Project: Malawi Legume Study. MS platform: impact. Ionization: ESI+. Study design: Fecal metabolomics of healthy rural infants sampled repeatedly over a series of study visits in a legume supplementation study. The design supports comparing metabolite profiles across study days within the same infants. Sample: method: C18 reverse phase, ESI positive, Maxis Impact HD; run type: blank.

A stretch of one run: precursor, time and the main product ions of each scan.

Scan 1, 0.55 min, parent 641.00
large: m/z 641.00 602.02
medium: m/z 562.02 478.00 455.97 543.57 638.98 307.50 294.94 582.02 622.07 389.87 500.00 347.59 271.44 359.02 601.94 639.07 350.90 474.93 554.98 243.99 603.03 358.02 617.94 243.94 327.97 321.48 138.98 310.95 371.97 309.52 517.99 265.94 311.08 333.93

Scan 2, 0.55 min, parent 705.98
large: m/z 644.01 705.98 602.02 645.01
medium: m/z 627.41 338.51 477.99 603.02 646.03 291.94 622.03 247.04 359.86 310.02 518.00 542.95 84.09
small: m/z 581.99 645.93 347.40 602.59 699.97 232.91 371.97 84.97 345.91 230.89 394.78 641.01 643.78 645.80 677.97 247.94 619.85 685.96 700.57

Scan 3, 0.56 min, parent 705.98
large: m/z 644.01 705.98
medium: m/z 602.03 645.01 582.02 562.01 194.93 653.43 639.93 603.02 388.84 397.54 472.79 344.84 393.51 521.00 643.68 685.97 311.95 501.41 665.66 667.49 249.90 318.99 455.99
small: m/z 635.88 84.96 270.02 305.96 454.01 522.73 276.45 519.99 703.98 226.95 459.84

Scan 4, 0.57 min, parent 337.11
large: m/z 337.11
medium: m/z 81.08 232.93 327.84 328.90 337.01 228.94 174.90 289.14 221.16

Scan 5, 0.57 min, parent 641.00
large: m/z 641.00 602.02
medium: m/z 518.01 582.01 393.97 541.02 308.50 601.95 418.97 315.70 449.81 542.55
small: m/z 290.01 312.94 462.78 548.88 292.87 254.92 515.80 288.94 566.60 435.98 638.75 641.20 344.97 267.48 542.01 562.00 622.05 229.92 348.72 432.83 637.96 352.02 361.91 455.99

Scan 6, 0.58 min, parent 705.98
large: m/z 644.01 705.98 602.03
medium: m/z 645.02 622.03 287.95 643.91 571.97 603.02 542.01
small: m/z 617.96 577.97 616.42 455.85 582.00 378.96 467.95 604.02 685.98 248.92 394.51 398.94 641.50 231.98 436.05 455.91 310.99 389.06 398.03 645.78 394.02 601.87 661.75 240.03 268.99 372.96

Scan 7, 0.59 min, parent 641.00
large: m/z 641.00 602.03
medium: m/z 581.98 640.87 371.95
small: m/z 286.48 393.97 285.49 605.12 603.96 542.00 641.21 318.48 413.97 426.63 239.09 422.91 603.02 172.99 484.40 561.99 562.02 299.66 349.96 637.97 396.96 467.40 285.95 452.06 641.38 466.93 604.03 165.00 426.97

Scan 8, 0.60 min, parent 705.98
large: m/z 644.01 705.99 602.03
medium: m/z 645.01 622.03 582.01 276.80 397.49 592.91 246.92 353.98 642.60 256.89 540.06 454.00 626.78
small: m/z 314.99 685.97 251.96 306.49 498.17 657.98 330.95 394.02 334.03 555.83 649.05 705.88 644.93 686.93 689.97 191.06 226.94 329.95 353.94 621.89

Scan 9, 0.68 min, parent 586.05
large: m/z 586.05 558.01
medium: m/z 427.46 540.16 484.82 273.03 368.26 226.97 518.92 439.98 559.03 475.99 509.02 537.93 477.86 254.93 347.97 100.95 317.00 376.81 572.91 352.79 412.93 239.00 244.93 505.04 311.95 263.96 339.21 395.01 534.82 565.06 185.95 513.74

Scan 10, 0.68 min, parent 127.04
large: m/z 127.04 84.97
medium: m/z 82.07 85.97 84.94 120.98 102.97 127.08 86.95

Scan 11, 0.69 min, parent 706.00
large: m/z 644.01 705.98 602.02 645.02
medium: m/z 622.03 581.98 582.02 405.01 573.43 659.97 685.98 309.95 584.04 204.94 332.90 425.62 518.01 650.05 338.51 540.01 396.44 640.97 407.03 603.02 243.41 401.26 538.03 555.86 621.95 331.95 126.00 317.96 615.96 705.88
small: m/z 403.94 452.03

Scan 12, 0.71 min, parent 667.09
large: m/z 622.03
medium: m/z 623.03 641.00 624.03 540.01 288.92 621.92
small: m/z 612.80 247.93 336.94 501.70 467.80 606.31 331.95 351.96 368.02 476.00 641.53 268.95 313.94 522.93 582.01 602.01 294.94 414.00 288.02 291.94 245.07 587.89 641.08 163.96 393.98 586.78 331.00 225.97 485.09

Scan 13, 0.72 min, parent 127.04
large: m/z 84.97 127.04 102.97
medium: m/z 114.98
small: m/z 95.02 105.01 116.97 81.54 120.97 81.04

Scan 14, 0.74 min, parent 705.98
large: m/z 644.01 705.98 602.02
medium: m/z 603.04 645.01 640.99 582.02 622.04 452.47 88.12 520.00 607.03 369.84 350.95 229.93 83.03 456.01 685.96 292.92
small: m/z 140.99 450.91 627.30 186.97 394.51 353.95 406.52 432.93 657.99 86.10 466.90 289.09 397.97 557.14 686.01 245.94 350.90

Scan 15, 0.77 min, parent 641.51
large: m/z 641.50 602.02 540.02
medium: m/z 333.04 269.93 287.42 544.90 562.00 582.00 236.93 582.04 518.00 212.92 228.93 603.02 308.47 414.96 540.98 290.93 290.96 547.27 579.98 482.00 556.96 270.99 544.83 581.91 593.83 617.96 638.99 270.94 294.94 393.98 637.98

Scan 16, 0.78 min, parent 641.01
large: m/z 641.01 602.02 582.01
medium: m/z 371.97 328.50 640.76 244.93 311.95 641.24 603.02 469.66 163.01 486.65 520.00 624.20 249.93 270.48 310.70 588.25 589.04 602.89 603.95 126.00 296.94 360.40 605.50 247.90 310.92 351.92 435.94 478.98 637.99 185.95 267.95 273.91 555.88

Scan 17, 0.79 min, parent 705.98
large: m/z 644.01 705.98
medium: m/z 645.01 602.03 397.52 643.92 522.01 519.01
small: m/z 706.34 338.51 458.10 659.99 167.03 560.83 445.26 603.02 302.96 416.51 685.97 351.96 584.89 398.01 637.40 645.05 125.99 191.01 640.68 700.72 267.95 325.90 641.48 692.84 698.79 187.95 244.93 391.96

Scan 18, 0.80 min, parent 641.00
large: m/z 641.00 602.02
medium: m/z 603.04 582.02 538.02 327.50 248.98 248.92 342.87 288.49 604.02 540.00 435.98 373.85 457.99 641.17 490.03 247.93 310.98 638.00 459.98 455.02 601.96 455.98 556.45 254.93 308.50 428.97
small: m/z 145.02 210.92 304.95 306.51 373.96 561.98 243.94 416.95

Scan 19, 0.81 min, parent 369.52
large: m/z 348.50 338.50 328.50 347.51 366.51 357.51 349.00
medium: m/z 297.49 317.49 318.50 358.01 337.50 369.35 322.70 351.96 262.72 269.93 288.48 339.22 288.87 285.95 149.06 149.15 298.48 296.94 313.95 347.83 314.10 175.15 308.01 319.40 258.48 299.48 359.25 261.10 350.01

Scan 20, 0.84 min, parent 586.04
large: m/z 586.05 558.02
medium: m/z 246.92 245.94 389.14 455.99 586.23 469.82 125.99 357.43 377.78 223.94 321.84 539.65
small: m/z 514.81 557.70 352.02 530.53 326.96 345.98 290.99 475.94 244.91 475.99 559.02 585.78 238.97 444.82 487.91 585.88 489.76

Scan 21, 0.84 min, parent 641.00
large: m/z 641.00 602.02
medium: m/z 582.00 318.50 618.00 603.03 374.04 557.88 583.15 601.97 173.02 458.00 579.94 229.92 340.59 348.50 540.01 122.00 640.92 495.18 622.00 248.98 292.92 489.92 520.00 535.10 212.92 391.81 459.05 165.95 227.93 290.93 297.48 316.95 444.19 599.79

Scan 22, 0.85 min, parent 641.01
large: m/z 641.00 602.02 582.02
medium: m/z 562.02 518.00 522.00 275.91 319.49 393.98 603.03 187.95 540.02 287.95 398.98 581.94 541.14 276.49 455.99 583.98 349.01 596.79 631.21 276.98 413.98 417.98 439.17 542.02 584.75 251.97 459.97 583.02 640.89 248.98 254.92 262.89 390.87

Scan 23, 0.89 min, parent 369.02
large: m/z 348.51 347.50 357.51 338.50 328.50
medium: m/z 349.01 297.49 337.51 307.49 296.79 247.24 276.99 298.48 360.01 340.04 369.34 367.15 306.49 147.12 269.14 317.50 337.47 338.45 247.93 272.95 291.88 327.48 329.50 350.42 226.91 330.78 341.23 246.92 286.48 84.96 85.11

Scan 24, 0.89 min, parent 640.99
large: m/z 641.00 602.03
medium: m/z 582.01 603.02 562.01 191.96 521.99 247.93 641.17 294.28 538.00 317.49 391.94 637.97 307.50 439.97 440.98 348.50 196.01 192.64 318.51 460.99 376.52 400.19 602.94
small: m/z 265.56 433.99 604.00 641.32 462.79 297.49 555.95 242.54 249.93 270.00 476.97

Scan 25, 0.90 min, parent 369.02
large: m/z 348.50 338.50 357.50
medium: m/z 347.50 328.49 276.48 349.01 247.93 308.49 268.93 317.50 337.51 357.53 358.01 332.95 297.49 79.06 369.35 338.69 339.00 339.70 369.02 331.36 147.95 256.95 318.50
small: m/z 132.97 259.26 340.51 348.72 356.99 289.92 348.34 308.46 331.97 307.49

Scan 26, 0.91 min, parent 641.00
large: m/z 641.01 602.02
medium: m/z 542.00 603.02 582.01 562.03 309.95 539.18
small: m/z 179.00 435.99 619.96 640.94 393.98 441.31 420.98 299.98 308.00 317.50 337.21 523.36 558.45 421.02 446.48 566.36 133.82 186.96 210.93 455.98 501.99 587.92 206.83 327.49 449.02 486.11 215.00 371.97

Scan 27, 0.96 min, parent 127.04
large: m/z 127.04 84.97 102.98
medium: m/z 120.99 114.54 112.00 103.52 96.13
small: m/z 111.05

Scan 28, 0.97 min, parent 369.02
large: m/z 348.50 357.51 328.50 337.50 247.93
medium: m/z 338.50 288.49 298.49 369.32 276.98 297.49 349.01 368.89 359.25 246.92 341.24 360.00 245.23 201.16 207.96 338.39 233.97 349.96 353.26 369.02 195.91 297.99 351.95 245.95 270.92 329.97 333.96 346.51 85.11 290.99 317.49

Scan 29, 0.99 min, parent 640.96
large: m/z 641.00 602.02 582.02
medium: m/z 247.93 603.02 328.50 393.96 637.98 328.95 518.00 243.93 497.51 541.99 519.91 622.03 233.01 562.01 348.50 475.98 520.02 612.93 194.92 245.94 619.96 268.98 327.49 362.89 573.83 205.99 188.98 241.92 311.95 417.96 554.39 574.84 588.05

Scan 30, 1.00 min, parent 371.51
large: m/z 348.50 338.50 357.51 347.51 328.50 297.49 317.49
medium: m/z 318.49 349.51 329.50 326.85 296.50 362.39 267.48 369.03 83.09 125.14 276.99 298.00 327.50 129.95 329.68 360.07 306.11 343.16 225.97 266.02 298.49 303.19 329.88 338.01 149.95 200.97 219.21 270.48 276.48

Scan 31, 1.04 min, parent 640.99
large: m/z 641.00 602.02
medium: m/z 518.00 603.02 459.98 540.00 331.95 522.00 188.96 599.98 352.89 542.02 614.37 373.97 393.97 582.01 353.95 217.67 562.00 575.15 576.06 142.00 605.77 277.49 321.15 432.97 249.98 290.92 475.96 286.94 332.89 123.01 350.91 478.98 553.96 594.63

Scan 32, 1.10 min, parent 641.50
large: m/z 602.02 641.51
medium: m/z 582.01 562.02 307.49 617.96 538.02 462.86 229.93 464.31 603.03 622.01 329.59 455.98 539.02 619.96 518.01 641.75 614.82 287.96 243.32 637.78 208.97 312.92 641.85 624.95 497.86 500.00 561.93 572.48
small: m/z 414.95 458.97

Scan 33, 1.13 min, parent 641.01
large: m/z 641.00 602.02
medium: m/z 455.99 603.03 482.87 582.02 285.07 622.02 542.01 641.26
small: m/z 562.01 215.00 331.96 620.50 310.88 411.94 433.98 232.35 289.01 328.58 413.99 457.99 623.02 267.49 347.45 373.96 573.00 603.07 640.82 311.94

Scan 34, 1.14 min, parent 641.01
large: m/z 641.00 602.03
medium: m/z 603.03 540.00 582.02
small: m/z 291.95 519.97 436.00 637.97 212.98 317.48 373.95 295.50 309.55 398.96 412.97 247.94 459.98 332.61 393.97 457.95 631.02 221.90 316.94 622.02 246.93 266.93 476.98 517.99 195.91 291.90 465.88 276.00 583.02

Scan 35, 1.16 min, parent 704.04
large: m/z 644.01 602.02
medium: m/z 645.02 369.51 391.99 643.94 622.03
small: m/z 641.50 450.99 507.99 447.45 350.49 457.98 204.81 397.49 534.94 563.50 650.94 679.59 212.98 201.55 354.24 557.99 230.96 389.75 521.98 562.02 621.99 331.95 518.01 636.07 414.82 475.94 565.03 581.99 601.96

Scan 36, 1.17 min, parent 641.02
large: m/z 641.01 602.03
medium: m/z 617.98 518.01 603.03 247.94 602.08 562.01 640.90 455.99 583.02 582.01 630.99 317.49 415.97 603.08 314.43 522.00 308.51 333.93 299.50 348.51 540.00 604.01 243.95 431.98 391.98 477.99 132.99 172.97 268.92
small: m/z 204.95 312.94 353.96 542.00 311.32

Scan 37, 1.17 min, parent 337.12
large: m/z 337.11
medium: m/z 328.51 192.40 263.96 337.50 84.97 251.21 281.10 337.06 299.16 320.90
small: m/z 335.12 334.92 274.95 337.02

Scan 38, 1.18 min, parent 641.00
large: m/z 641.01 602.02
medium: m/z 518.01 603.03 637.97 307.50 582.01 254.93 317.50 329.96 371.99
small: m/z 396.01 560.00 562.02 617.97 538.01 542.01 601.92 217.11 246.92 544.05 630.99 246.23 289.48 381.56 203.97 335.19 543.01 287.95 455.99 641.19 540.01 638.96 500.00 597.96 641.12

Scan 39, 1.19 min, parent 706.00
large: m/z 644.01 705.99
medium: m/z 602.04 84.92 645.03 661.53 427.92 371.97 414.00 657.96 603.03 393.96 337.18 439.33 599.95 705.90
small: m/z 311.95 403.52 457.00 650.00 291.99 605.44 622.05 685.92 313.23 369.84 617.93 84.11 311.92 354.95 562.01 641.00 88.07 599.44 629.78 638.96

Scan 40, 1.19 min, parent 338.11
large: m/z 338.11 286.89 183.10 271.16 311.04
medium: m/z 252.53 333.90 203.03 171.15 228.94 277.41 301.95 266.90 324.54
